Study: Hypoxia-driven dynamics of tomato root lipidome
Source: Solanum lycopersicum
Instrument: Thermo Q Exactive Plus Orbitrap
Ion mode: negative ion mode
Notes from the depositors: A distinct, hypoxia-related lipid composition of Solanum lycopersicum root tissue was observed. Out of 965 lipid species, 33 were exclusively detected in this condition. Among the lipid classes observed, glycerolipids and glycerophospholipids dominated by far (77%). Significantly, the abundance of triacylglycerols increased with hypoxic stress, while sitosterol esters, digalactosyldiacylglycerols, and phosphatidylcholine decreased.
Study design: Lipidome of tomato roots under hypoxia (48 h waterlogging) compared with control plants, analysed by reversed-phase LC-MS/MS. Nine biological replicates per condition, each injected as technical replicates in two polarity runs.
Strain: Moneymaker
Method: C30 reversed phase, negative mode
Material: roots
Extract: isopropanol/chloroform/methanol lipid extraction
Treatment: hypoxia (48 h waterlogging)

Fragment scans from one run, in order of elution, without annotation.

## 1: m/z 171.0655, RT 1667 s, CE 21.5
69.9653  7561, 69.9695  3746, 83.0484  944, 109.0645  1939, 111.0806  1173, 127.0755  9999, 171.0656  6253

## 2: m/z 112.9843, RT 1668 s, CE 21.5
68.9943  9999, 112.9843  996

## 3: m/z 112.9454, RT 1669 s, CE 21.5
68.9943  9999

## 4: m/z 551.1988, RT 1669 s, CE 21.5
68.9942  1377, 112.9843  9999

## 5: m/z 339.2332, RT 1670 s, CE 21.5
163.1116  405, 339.2331  9999

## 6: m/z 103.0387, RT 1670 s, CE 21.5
57.0331  9999, 59.0488  2937, 96.8867  549, 100.9332  626, 103.0386  2314

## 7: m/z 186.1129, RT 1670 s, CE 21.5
70.9041  360, 70.9083  750, 125.0959  5683, 127.8879  287, 141.9045  246, 142.8969  672, 158.8919  1141, 186.1127  9999

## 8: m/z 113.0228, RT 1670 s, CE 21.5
68.9943  9999

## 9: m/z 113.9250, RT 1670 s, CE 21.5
59.0486  486, 68.9943  9999, 69.9976  9125, 97.9301  488, 113.9250  3298

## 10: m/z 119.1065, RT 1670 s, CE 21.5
61.9869  1890, 70.9765  9999, 100.9244  4242, 101.9230  2095

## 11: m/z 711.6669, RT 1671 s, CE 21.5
51.9875  413, 53.9872  424, 79.0758  668, 83.0255  395, 246.0155  454, 252.8585  421, 294.8458  413, 711.6665  9999

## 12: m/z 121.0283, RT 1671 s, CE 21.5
66.9266  176, 68.8439  189, 70.8056  1070, 84.7696  213, 97.2868  192, 121.0282  9999

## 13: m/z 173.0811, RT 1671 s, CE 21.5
59.0123  898, 99.9242  434, 111.0801  5517, 112.9844  302, 127.1119  446, 129.0542  662, 129.0908  470, 129.8781  803, 145.0858  272, 147.0260  269, 164.0343  275, 173.0811  9999

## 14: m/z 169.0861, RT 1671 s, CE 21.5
71.0487  1106, 97.0645  752, 125.0595  1129, 125.0959  9999, 169.0861  4101

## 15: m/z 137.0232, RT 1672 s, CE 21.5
93.0332  9908, 93.0447  1267, 108.0204  1545, 137.0233  9999

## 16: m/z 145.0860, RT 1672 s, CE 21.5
83.0488  2256, 99.0800  1250, 99.9244  884, 100.9322  3733, 101.0593  1998, 115.9194  9999, 116.9195  1000, 116.9274  654, 145.0858  1814

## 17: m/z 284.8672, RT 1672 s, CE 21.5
158.8901  1099, 245.9871  559, 252.8770  9999

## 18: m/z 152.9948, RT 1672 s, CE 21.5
50.9960  404, 78.9577  1184, 109.0280  1070, 109.0644  776, 120.8953  783, 152.9949  9999

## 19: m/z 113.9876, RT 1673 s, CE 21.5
59.0487  469, 68.9943  9999, 69.9976  8402, 97.9299  428, 113.9874  1687

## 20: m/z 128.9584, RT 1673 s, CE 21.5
51.9642  1639, 85.0281  9999, 101.0226  2431, 121.8382  2033

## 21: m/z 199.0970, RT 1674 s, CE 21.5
61.9866  1152, 65.9135  803, 110.9415  3126, 137.0592  1291, 155.0699  1224, 155.1065  3994, 156.8938  9999, 162.8383  1090, 166.8909  4922, 182.8592  1425, 199.0972  6375

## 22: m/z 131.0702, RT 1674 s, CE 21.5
69.0327  1063, 85.0642  3435, 87.0437  9999, 99.9242  3535, 113.0233  1507, 113.9246  4597, 131.0699  8622

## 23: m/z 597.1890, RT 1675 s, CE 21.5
52.0156  477, 100.9323  1894, 112.9844  1280, 115.9193  4792, 158.9745  9999, 480.9016  532

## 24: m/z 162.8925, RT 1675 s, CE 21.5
61.9471  175, 118.9915  776, 119.0130  193, 119.0493  635, 121.0560  226, 139.0987  185, 162.8927  9999

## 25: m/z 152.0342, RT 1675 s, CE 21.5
66.0585  322, 108.0442  678, 109.0286  445, 122.0358  473, 152.0341  9999

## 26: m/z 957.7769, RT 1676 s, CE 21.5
70.2585  9999, 84.6316  1467, 358.4947  1357, 814.3394  1867, 863.6475  1609

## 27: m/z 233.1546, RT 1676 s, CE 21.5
56.0647  85, 83.0485  151, 97.0639  112, 100.9237  111, 138.9981  426, 144.9512  118, 145.9218  112, 159.0642  181, 159.8927  95, 188.9418  552, 189.9381  89, 200.8656  165, 200.9379  296, 201.8637  153, 201.9411  247, 233.1532  9999

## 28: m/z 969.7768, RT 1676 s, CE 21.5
71.0639  9999, 239.8163  2174, 325.1911  2156, 367.3589  3698, 434.0254  2259, 445.2256  2458, 446.9388  2634, 543.1795  2145, 699.5353  2069

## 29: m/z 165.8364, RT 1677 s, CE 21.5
68.0650  210, 122.0597  289, 136.0143  230, 165.8363  9999

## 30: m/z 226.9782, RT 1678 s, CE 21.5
68.9942  710, 112.9843  9999, 158.9756  443

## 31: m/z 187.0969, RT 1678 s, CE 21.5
97.0644  199, 99.9243  419, 125.0959  4794, 126.0993  277, 142.8972  1211, 143.8978  1199, 158.8919  1683, 159.8929  2180, 169.0862  249, 187.0969  9999

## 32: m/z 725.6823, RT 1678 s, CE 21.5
70.2811  200, 80.6337  541, 681.6916  444, 725.6821  9999

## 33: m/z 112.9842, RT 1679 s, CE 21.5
68.9943  9999, 112.9842  915

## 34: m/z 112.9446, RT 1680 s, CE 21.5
68.9942  9999

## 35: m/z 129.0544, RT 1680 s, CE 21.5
69.9673  9999, 85.0280  3755, 101.0224  940, 129.0543  1142

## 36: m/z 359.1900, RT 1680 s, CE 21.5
108.8568  4782, 115.8708  5654, 180.7892  4765, 233.1648  9999

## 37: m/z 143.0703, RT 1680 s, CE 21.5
61.9869  1520, 69.9102  9999, 72.9569  897, 99.0438  1025, 108.9664  816, 113.9250  2383, 125.8349  921, 143.0704  1137

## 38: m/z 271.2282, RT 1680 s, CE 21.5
112.9843  3733, 183.9683  206, 224.8786  447, 227.0174  267, 238.8644  240, 258.8687  253, 271.2280  9999

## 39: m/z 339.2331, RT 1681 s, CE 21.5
163.1115  392, 339.2330  9999

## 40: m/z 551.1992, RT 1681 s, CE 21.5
68.9942  1060, 112.9842  9999

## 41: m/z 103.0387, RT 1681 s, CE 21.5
57.0331  9999, 59.0125  537, 59.0488  2563, 100.9242  682, 103.0386  3154

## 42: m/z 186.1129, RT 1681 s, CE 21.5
57.9741  215, 61.9871  207, 115.9192  211, 125.0959  5156, 139.8892  387, 141.9037  281, 142.8970  1136, 143.1071  215, 158.8921  1605, 186.1127  9999

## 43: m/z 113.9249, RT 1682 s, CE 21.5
57.0330  438, 59.0487  410, 68.9943  9999, 69.9976  9511, 70.0466  1747, 113.9250  3440

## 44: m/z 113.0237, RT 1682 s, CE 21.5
68.9942  9999

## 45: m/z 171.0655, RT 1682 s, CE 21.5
59.0123  1474, 74.9603  1651, 76.9560  1268, 83.0485  920, 102.9558  1218, 109.0642  1409, 112.9842  3418, 127.0752  9999, 127.1118  1337, 171.0651  6417

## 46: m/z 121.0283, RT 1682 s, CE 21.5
62.4729  174, 70.3472  1553, 78.6570  174, 93.6077  220, 94.0283  392, 95.5505  170, 95.6461  177, 121.0282  9999

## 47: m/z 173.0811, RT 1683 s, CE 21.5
59.0122  576, 99.9243  287, 111.0802  4821, 112.9843  457, 113.0600  275, 115.9193  368, 116.9272  416, 127.1116  343, 128.8791  249, 129.0542  329, 129.0911  490, 129.8777  1417, 154.9469  251, 155.0704  232, 156.8929  240, 173.0810  9999

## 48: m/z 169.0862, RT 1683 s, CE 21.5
71.0487  757, 97.0643  459, 125.0593  906, 125.0960  9999, 134.8635  665, 169.0861  4775

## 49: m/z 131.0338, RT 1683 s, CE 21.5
81.8836  1068, 85.0643  4465, 87.0437  9999, 99.9245  1969, 113.9249  6118, 131.0333  4462

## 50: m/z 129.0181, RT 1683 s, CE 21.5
61.9869  3117, 84.9836  2192, 85.0279  9999, 99.9241  2651, 122.0333  2069, 129.0179  5771

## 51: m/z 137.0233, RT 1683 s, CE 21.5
93.0331  6889, 93.0444  958, 108.0199  2181, 137.0234  9999

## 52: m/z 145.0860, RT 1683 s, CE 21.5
83.0487  1770, 99.0800  880, 99.9243  659, 100.9322  3825, 101.0594  2219, 115.9194  9999, 116.9194  888, 116.9270  546, 145.0856  1246

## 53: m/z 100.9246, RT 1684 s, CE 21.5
70.9962  1400, 74.9739  235, 76.9785  230, 100.9246  9999

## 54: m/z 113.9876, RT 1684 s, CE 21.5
68.9942  9999, 69.9102  2297, 69.9976  9628, 113.9876  1959

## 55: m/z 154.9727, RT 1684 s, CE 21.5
58.9900  1102, 60.9856  2644, 68.9942  1819, 112.9842  9999

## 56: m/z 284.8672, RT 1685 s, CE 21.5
112.9840  589, 158.8892  839, 252.8770  9999, 284.8676  467

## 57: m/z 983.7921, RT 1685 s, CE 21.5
124.1655  3899, 196.9132  4733, 381.3729  9999, 502.9442  4741, 534.8450  3913

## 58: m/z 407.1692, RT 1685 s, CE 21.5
112.9842  9999, 218.9387  490, 398.4006  505

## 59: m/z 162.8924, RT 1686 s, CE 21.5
63.8882  162, 116.9273  156, 118.9913  499, 119.0492  342, 131.1174  145, 162.8927  9999

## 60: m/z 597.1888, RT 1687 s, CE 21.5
70.0437  1175, 70.0479  4523, 100.9322  1730, 107.1251  490, 112.9841  1557, 115.9194  4716, 158.9744  9999, 333.0065  529, 457.5080  682, 557.4147  512

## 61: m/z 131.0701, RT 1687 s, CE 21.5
71.0103  1975, 71.0145  4292, 85.0642  3054, 87.0437  9999, 99.9242  2893, 113.0232  1261, 113.9249  4060, 131.0701  6894

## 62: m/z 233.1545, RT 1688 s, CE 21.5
83.0408  109, 83.0484  153, 84.9629  100, 86.9021  90, 88.1132  90, 97.0637  145, 112.9838  209, 138.9989  795, 144.9521  128, 158.8899  122, 159.0644  234, 176.9407  112, 188.9421  517, 200.8642  132, 200.9383  324, 201.8636  130, 201.9391  278, 233.1532  9999

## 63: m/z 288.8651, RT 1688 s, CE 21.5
162.8873  1100, 256.8751  9999

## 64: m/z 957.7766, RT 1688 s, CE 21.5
70.9476  9999, 141.9408  1525, 225.1334  1721, 283.9733  1791, 479.2879  1710, 679.4122  1985, 873.4970  2066

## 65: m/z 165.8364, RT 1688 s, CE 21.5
71.0651  1396, 165.8363  9999

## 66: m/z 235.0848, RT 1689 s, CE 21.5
90.9317  3869, 98.9478  8119, 102.9326  2702, 103.9186  2788, 106.9267  2241, 128.9844  3015, 140.9363  3005, 145.0159  9999, 146.9589  6611, 159.8837  2627, 160.8923  1675, 173.0113  2423, 202.8666  1853, 202.9397  8227, 203.8644  2688, 203.9408  1996

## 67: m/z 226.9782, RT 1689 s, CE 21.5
68.9942  569, 112.9842  9999, 158.9752  459

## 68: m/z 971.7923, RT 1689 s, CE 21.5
122.1465  2990, 194.1812  3073, 215.0432  2937, 220.1744  3261, 366.3737  3952, 367.3572  9999, 433.3693  4318, 463.2232  3635

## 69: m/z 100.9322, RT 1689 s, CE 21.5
99.9244  3759, 100.9246  6391, 100.9322  9999, 100.9443  1670, 100.9663  391

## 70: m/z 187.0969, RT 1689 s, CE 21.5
99.9246  211, 115.9194  350, 116.9277  222, 125.0958  4606, 126.0992  293, 142.8970  520, 143.0700  195, 143.8978  837, 158.8921  1110, 159.8929  1313, 169.0856  236, 187.0969  9999

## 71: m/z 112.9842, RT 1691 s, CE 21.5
68.9942  9999, 112.9843  859

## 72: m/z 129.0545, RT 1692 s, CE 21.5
60.9312  2562, 62.9259  2785, 71.0613  6155, 71.0653  6155, 83.0480  3017, 85.0281  9999, 99.9245  2559, 101.0232  3686, 129.0540  3196

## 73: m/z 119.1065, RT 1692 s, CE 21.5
100.9247  9999

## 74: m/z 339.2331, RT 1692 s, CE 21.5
163.1114  372, 339.2330  9999
